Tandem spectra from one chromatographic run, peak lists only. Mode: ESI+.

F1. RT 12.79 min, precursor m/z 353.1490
351.214 100
334.206 6
333.203 14
294.242 10
292.227 10
245.151 7
133.101 6
121.101 6
111.042 12
107.086 8
93.070 6
81.070 8

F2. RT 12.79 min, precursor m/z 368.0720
275.200 62
149.096 47
145.101 41
133.101 51
128.107 57
125.096 51
121.101 56
119.086 52
112.076 44
109.101 51
107.086 83
105.070 44
97.102 44
95.086 69
93.070 63
81.070 100
69.071 53
67.055 59

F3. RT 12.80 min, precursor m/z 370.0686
368.248 55
308.222 43
290.212 37
180.138 44
133.101 42
128.107 100
125.096 98
121.101 71
112.076 83
109.102 45
107.086 87
97.102 70
95.086 55
93.070 46
86.097 60
81.070 73
69.070 56
67.055 55

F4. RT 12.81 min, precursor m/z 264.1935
262.144 52
245.190 80
227.179 39
173.132 61
147.117 34
135.117 47
133.101 36
121.102 58
119.086 49
109.101 46
107.086 86
105.070 34
95.086 100
93.070 63
81.071 68
81.034 34
69.070 41
67.055 46

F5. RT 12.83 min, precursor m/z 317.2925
315.197 23
301.215 26
299.202 19
273.221 100
271.205 34
255.210 49
253.195 30
213.163 34
171.117 28
147.117 26
145.101 22
133.101 27
131.086 35
123.117 19
121.101 27
109.101 45
107.086 32
95.086 28

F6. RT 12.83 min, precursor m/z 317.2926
315.195 25
301.216 21
299.200 23
273.221 100
271.205 32
255.210 56
253.195 32
213.164 23
171.117 25
147.117 25
145.101 27
133.101 21
131.086 28
121.101 33
119.086 19
109.102 38
107.086 27
95.086 26

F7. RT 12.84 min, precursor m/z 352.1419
350.202 91
334.206 36
333.203 100
292.227 92
245.151 71
147.117 40
135.117 43
133.101 52
121.101 37
111.042 88
109.101 37
107.086 51
95.086 46
93.070 42
81.070 57
75.026 33
69.070 43
67.055 43

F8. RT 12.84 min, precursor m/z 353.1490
351.214 100
333.205 15
294.243 10
293.230 8
292.227 21
245.151 12
147.117 9
135.117 12
133.101 11
121.101 10
111.042 11
109.101 9
107.086 13
95.086 13
93.070 12
81.071 14
73.047 8
67.055 9

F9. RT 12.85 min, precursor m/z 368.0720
275.200 51
159.117 32
147.117 39
145.101 32
133.101 54
128.107 37
125.096 36
121.101 52
119.086 50
109.101 37
107.086 65
105.070 40
95.086 60
93.070 56
81.070 100
79.055 36
69.071 35
67.055 55

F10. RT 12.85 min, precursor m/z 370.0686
368.247 59
147.117 54
133.101 63
128.107 76
125.096 98
121.101 66
119.086 58
112.076 54
109.102 56
107.086 81
97.101 62
95.086 81
93.070 63
86.097 63
83.086 45
81.071 100
69.071 59
67.055 72

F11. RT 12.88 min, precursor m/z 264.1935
262.143 45
245.190 33
227.179 39
173.133 52
149.012 38
147.117 32
133.101 31
121.101 66
119.086 35
109.101 51
107.086 49
105.070 31
95.086 83
93.070 51
83.086 33
81.071 100
69.070 47
67.055 59

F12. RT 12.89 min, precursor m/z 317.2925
315.195 21
301.216 27
299.200 23
273.221 100
271.204 26
271.172 21
255.210 59
253.194 22
227.180 17
213.164 18
147.117 23
145.101 28
133.101 20
131.085 24
121.101 32
109.102 27
107.086 19
95.086 21

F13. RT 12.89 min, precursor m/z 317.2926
315.195 21
301.216 33
299.200 25
273.221 100
271.205 35
255.211 67
253.196 26
213.163 28
173.133 20
159.117 20
147.117 19
145.101 25
131.086 25
121.101 35
119.086 20
109.102 31
107.086 24
95.086 32

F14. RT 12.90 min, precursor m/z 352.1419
350.201 97
333.203 86
292.226 100
259.205 82
147.117 73
135.117 64
133.101 91
121.101 78
119.085 62
111.042 74
109.102 51
107.086 69
105.070 63
95.086 96
93.070 77
81.070 90
75.027 56
67.055 58

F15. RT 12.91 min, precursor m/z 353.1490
351.214 100
333.203 12
294.244 14
292.227 27
259.205 11
149.132 10
147.117 14
135.117 14
133.101 18
121.101 16
119.086 14
109.101 12
107.086 16
105.034 11
95.086 12
93.070 17
81.071 15
67.055 13

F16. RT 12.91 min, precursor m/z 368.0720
275.200 55
159.117 29
149.096 31
147.117 41
145.101 33
133.101 51
121.101 40
119.086 52
109.101 33
107.086 54
105.070 38
97.065 31
95.086 55
93.070 47
81.070 100
79.055 32
69.071 32
67.055 52

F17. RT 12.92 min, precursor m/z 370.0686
353.172 41
269.105 32
147.116 43
133.101 45
128.107 33
125.096 55
121.101 53
119.086 39
109.101 54
107.086 71
105.071 38
97.102 51
95.086 63
93.070 65
81.070 100
79.055 32
69.071 45
67.055 44

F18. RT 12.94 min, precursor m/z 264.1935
262.143 52
245.189 32
227.179 46
173.133 35
161.132 34
147.117 37
135.117 38
123.117 29
121.101 75
109.101 74
107.086 59
105.070 29
95.086 100
93.070 59
83.086 32
81.070 90
69.070 47
67.055 51

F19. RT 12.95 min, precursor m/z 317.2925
301.216 37
299.200 41
273.221 100
271.205 66
255.210 80
253.195 54
215.143 43
213.164 34
211.149 39
159.117 37
147.117 39
145.101 42
131.086 39
123.117 34
121.101 39
109.102 54
107.086 44
95.086 46

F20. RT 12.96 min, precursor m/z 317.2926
299.201 36
273.221 99
271.205 100
271.169 42
270.193 41
269.190 45
255.210 66
253.195 70
215.143 49
213.163 41
211.148 37
197.132 38
147.117 39
145.101 38
121.101 46
109.102 62
107.086 37
95.086 42

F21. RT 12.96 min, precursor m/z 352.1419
350.201 89
333.204 42
292.227 88
259.206 100
161.133 45
147.117 68
135.117 64
133.101 81
121.101 83
119.086 67
109.102 42
107.086 82
105.070 42
95.086 72
93.070 71
81.070 79
69.070 43
67.055 47

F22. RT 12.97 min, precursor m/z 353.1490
351.214 100
294.243 17
292.227 30
259.205 22
161.132 14
149.133 13
147.117 27
135.117 16
133.101 19
121.101 22
119.086 15
107.086 23
95.086 21
93.070 19
81.070 22
75.026 13
69.071 12
67.055 17

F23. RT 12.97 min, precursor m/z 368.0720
275.200 61
159.117 31
149.096 34
147.117 47
145.101 34
133.101 52
121.101 45
119.086 50
109.101 43
107.086 70
105.070 45
97.065 41
95.086 59
93.070 55
81.070 100
79.055 33
69.071 38
67.055 55

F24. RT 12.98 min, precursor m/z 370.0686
353.172 36
147.117 59
133.101 40
125.096 63
121.101 50
119.086 34
109.102 54
107.086 79
105.070 35
97.102 40
97.065 31
95.086 51
93.070 57
83.086 37
81.070 100
79.055 32
69.071 45
67.055 58

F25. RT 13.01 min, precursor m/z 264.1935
262.237 100
215.220 19
214.216 56
122.081 14
118.086 5
88.076 6
74.061 11
58.066 6
56.050 5

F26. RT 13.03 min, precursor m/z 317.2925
299.200 30
298.188 39
297.185 43
273.221 38
271.205 100
270.193 31
269.190 34
255.210 33
253.195 58
251.179 20
215.143 44
211.148 43
197.133 29
145.101 22
123.117 41
121.101 25
109.102 32
107.086 22

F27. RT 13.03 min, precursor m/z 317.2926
315.195 24
299.201 29
298.188 44
297.185 54
273.221 39
271.205 100
270.193 38
269.190 39
255.210 31
253.195 62
251.179 28
215.143 46
211.148 42
197.132 26
145.101 30
123.117 40
121.101 25
109.102 34

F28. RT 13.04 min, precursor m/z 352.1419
350.289 100
350.201 99
292.226 41
259.205 61
258.243 68
161.133 31
147.117 50
145.101 31
135.117 42
133.101 49
121.101 44
119.085 41
107.086 49
96.081 28
95.086 43
93.070 43
81.070 44
67.055 29

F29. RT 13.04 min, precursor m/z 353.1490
351.213 100
337.177 25
292.227 36
259.206 41
161.132 26
149.133 27
147.117 33
135.117 31
133.101 39
121.101 33
119.086 27
109.101 22
107.086 35
95.086 33
93.070 35
93.037 24
81.070 33
67.055 27

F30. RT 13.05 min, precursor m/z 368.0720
275.200 54
159.117 30
147.117 40
145.101 30
133.101 55
121.101 41
119.086 54
109.101 38
107.086 52
105.070 43
95.086 51
93.070 50
91.055 30
83.086 31
81.070 100
79.055 30
69.071 38
67.055 52

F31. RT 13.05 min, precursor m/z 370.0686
353.172 46
276.204 33
147.117 33
133.102 42
125.096 51
121.101 59
119.086 44
109.102 55
107.086 77
105.070 34
97.102 40
95.086 79
93.070 43
83.086 32
81.070 100
79.055 37
69.071 48
67.055 62

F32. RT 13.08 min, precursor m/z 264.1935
262.238 100
215.220 18
214.217 54
122.081 16
118.086 4
88.076 6
74.061 13
58.066 6
56.050 6

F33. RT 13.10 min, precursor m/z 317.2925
299.200 55
298.188 55
297.185 56
273.221 70
271.206 100
270.193 47
269.190 46
255.211 45
253.195 89
252.182 37
215.143 43
211.148 53
147.117 37
131.086 47
123.117 52
121.101 42
109.101 48
95.086 42

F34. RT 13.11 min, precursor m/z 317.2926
299.200 59
298.188 53
297.185 57
273.221 68
271.205 96
270.193 45
269.190 51
255.210 38
253.195 100
215.143 40
211.148 51
197.132 38
131.086 46
123.117 48
121.101 43
109.102 58
107.086 37
95.086 52

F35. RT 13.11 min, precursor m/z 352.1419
350.201 45
259.205 100
241.195 30
175.148 28
161.132 51
159.117 27
149.132 36
147.117 64
135.117 55
133.101 58
121.101 48
119.086 46
107.086 51
105.070 33
95.086 41
93.070 50
81.070 42
67.055 27

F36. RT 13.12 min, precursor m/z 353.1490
351.213 88
260.209 40
259.206 100
161.133 55
159.117 34
149.132 45
147.117 67
135.117 61
133.101 66
121.101 66
119.085 57
107.086 62
105.070 37
95.086 52
93.070 60
81.070 59
79.055 33
67.055 45

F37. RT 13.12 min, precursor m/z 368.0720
366.232 36
275.200 46
147.117 42
135.117 38
133.101 55
121.101 51
119.086 50
109.102 42
107.086 64
105.070 41
97.065 32
95.086 51
93.070 55
91.055 31
81.070 100
79.055 38
69.071 37
67.055 58

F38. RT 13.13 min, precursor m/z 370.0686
353.171 62
268.264 92
147.117 58
137.060 53
133.101 54
125.096 62
121.101 61
119.086 55
109.102 62
107.086 86
97.102 60
95.086 74
93.070 65
83.086 48
81.070 100
79.055 53
69.070 79
67.055 85

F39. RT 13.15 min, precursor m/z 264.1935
262.238 100
215.220 17
214.217 55
122.081 17
118.086 5
88.076 6
74.061 13
58.066 6
56.050 5

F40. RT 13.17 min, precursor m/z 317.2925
299.200 68
277.180 22
273.221 31
271.205 31
254.199 23
253.195 100
211.148 24
197.132 25
171.117 37
159.117 23
147.117 23
145.101 23
133.101 22
131.086 56
121.101 32
109.102 34
107.086 28
95.086 27

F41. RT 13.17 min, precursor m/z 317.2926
299.200 65
273.221 23
271.205 26
254.198 24
253.195 100
211.148 23
197.132 25
171.117 40
159.117 21
157.101 19
147.117 19
145.101 24
133.101 20
131.086 54
121.101 29
109.101 28
107.086 19
95.086 21

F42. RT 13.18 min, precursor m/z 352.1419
350.200 27
259.205 100
241.195 33
175.148 34
161.132 55
149.132 34
147.117 57
145.101 29
135.117 58
133.101 56
121.101 56
119.086 45
107.086 42
105.070 32
95.086 39
93.070 57
81.070 44
79.055 29

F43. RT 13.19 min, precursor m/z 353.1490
351.213 64
260.209 38
259.205 100
175.148 31
161.133 49
149.133 38
147.117 69
145.101 32
135.117 65
133.101 61
121.101 60
119.086 53
107.086 55
105.070 38
95.086 50
93.070 61
81.070 49
79.055 31

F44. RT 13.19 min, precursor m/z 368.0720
366.232 63
275.200 40
147.117 44
145.101 33
135.117 40
133.101 60
121.101 51
119.086 50
109.102 39
107.086 64
105.070 45
95.086 66
93.070 64
91.055 29
81.070 100
79.055 41
69.071 37
67.055 52

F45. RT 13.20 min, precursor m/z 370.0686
353.174 23
268.263 100
149.132 21
147.117 25
135.117 21
133.101 29
125.096 35
121.101 31
119.085 25
109.101 38
107.086 44
97.101 27
95.086 40
93.070 30
83.086 21
81.070 46
69.071 34
67.055 35

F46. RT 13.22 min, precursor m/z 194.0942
167.070 16
159.117 13
149.132 15
135.117 31
133.101 34
131.086 13
119.086 15
107.086 20
105.070 15
95.086 25
95.050 43
93.070 42
91.055 25
83.086 19
81.070 57
81.034 100
79.055 24
67.055 30

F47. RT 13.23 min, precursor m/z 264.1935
262.237 100
215.220 17
214.216 56
135.117 5
122.081 16
121.101 9
118.086 4
107.086 8
95.086 7
93.070 7
88.076 6
81.070 5
74.061 12
58.066 7
56.050 6

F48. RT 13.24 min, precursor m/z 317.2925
299.200 67
273.221 26
271.205 26
254.198 20
253.195 100
211.148 18
197.132 26
171.117 41
159.117 24
157.101 17
147.117 20
145.101 22
133.101 22
131.086 58
121.101 27
109.101 35
107.086 25
95.086 25

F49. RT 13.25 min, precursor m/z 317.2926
299.200 66
277.180 19
273.221 26
271.205 25
254.198 24
253.195 100
211.148 19
197.133 26
171.117 37
159.117 20
147.117 21
145.101 21
133.101 21
131.086 55
121.101 33
109.101 29
107.086 23
95.086 23

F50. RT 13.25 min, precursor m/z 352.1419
259.205 100
241.195 28
175.148 26
161.132 43
159.117 28
149.132 34
147.117 58
135.117 50
133.101 52
121.101 49
119.086 41
107.086 36
105.070 30
95.086 33
93.070 43
81.070 42
79.055 24
67.055 25

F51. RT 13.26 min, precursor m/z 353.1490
351.212 27
260.209 31
259.205 100
241.195 27
161.132 51
159.117 30
149.132 37
147.117 60
135.117 45
133.101 57
121.101 44
119.086 45
107.086 44
105.070 35
95.086 36
93.070 51
81.070 39
79.055 29

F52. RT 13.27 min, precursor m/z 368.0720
366.233 100
275.200 30
147.117 33
145.101 21
135.117 30
133.101 35
121.101 33
119.086 30
109.101 28
107.086 44
105.070 25
95.086 38
93.070 43
91.055 22
81.070 56
79.055 29
69.071 29
67.055 35

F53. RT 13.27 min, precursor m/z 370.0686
353.173 17
268.263 100
147.117 17
133.101 14
125.096 21
121.101 19
119.086 16
109.101 23
107.086 26
105.070 13
97.101 12
95.086 21
93.070 24
83.086 17
81.070 30
79.055 11
69.070 21
67.055 18

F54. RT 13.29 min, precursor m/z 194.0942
177.128 17
167.070 20
159.117 21
149.132 21
135.117 44
133.101 46
131.086 18
107.086 22
105.070 17
95.086 36
95.050 45
93.070 59
91.055 28
83.086 19
81.070 77
81.034 100
79.055 27
67.055 38

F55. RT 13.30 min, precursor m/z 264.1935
262.238 100
215.220 19
214.216 57
135.117 4
122.081 15
121.101 9
118.086 5
109.101 4
107.086 7
95.086 7
93.070 6
88.076 6
81.070 6
79.055 4
74.061 14
69.071 4
58.066 7
56.050 6

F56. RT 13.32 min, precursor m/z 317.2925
299.200 68
273.221 35
271.205 44
269.189 23
255.210 31
253.195 100
211.148 24
197.133 27
171.117 37
159.117 23
147.117 24
145.101 26
133.101 30
131.086 58
121.101 33
109.101 37
107.086 30
95.086 31

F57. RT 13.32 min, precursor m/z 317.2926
299.200 70
273.221 43
271.205 49
255.210 28
253.195 100
213.164 25
211.148 23
197.133 26
171.117 35
159.117 27
147.117 27
145.101 28
133.101 24
131.086 54
121.101 36
109.101 39
107.086 27
95.086 28

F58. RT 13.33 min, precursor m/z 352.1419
260.209 24
259.205 100
241.195 34
175.148 26
161.132 52
159.117 25
149.132 30
147.117 65
145.101 21
135.117 42
133.101 47
121.101 39
119.086 44
107.086 37
105.070 35
95.086 28
93.070 43
81.070 32

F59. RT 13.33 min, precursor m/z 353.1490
260.209 41
259.205 100
241.194 30
175.148 31
161.132 56
149.133 44
147.117 69
135.117 54
133.101 55
121.101 50
119.086 48
107.086 46
105.070 32
95.086 37
93.070 52
81.070 42
79.055 27
67.055 31

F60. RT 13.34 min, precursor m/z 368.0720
366.233 100
281.099 80
275.200 14
219.174 29
195.063 69
147.117 14
135.117 16
133.101 19
121.101 19
119.086 16
109.101 14
107.086 27
95.086 23
93.070 25
81.070 30
79.055 18
69.071 18
67.055 19

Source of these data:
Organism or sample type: Glycine max
MS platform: Q Exactive
Method: positive ion mode, Q Exactive, MS2
Title: Glycine max (soybean)-MS2
Accession: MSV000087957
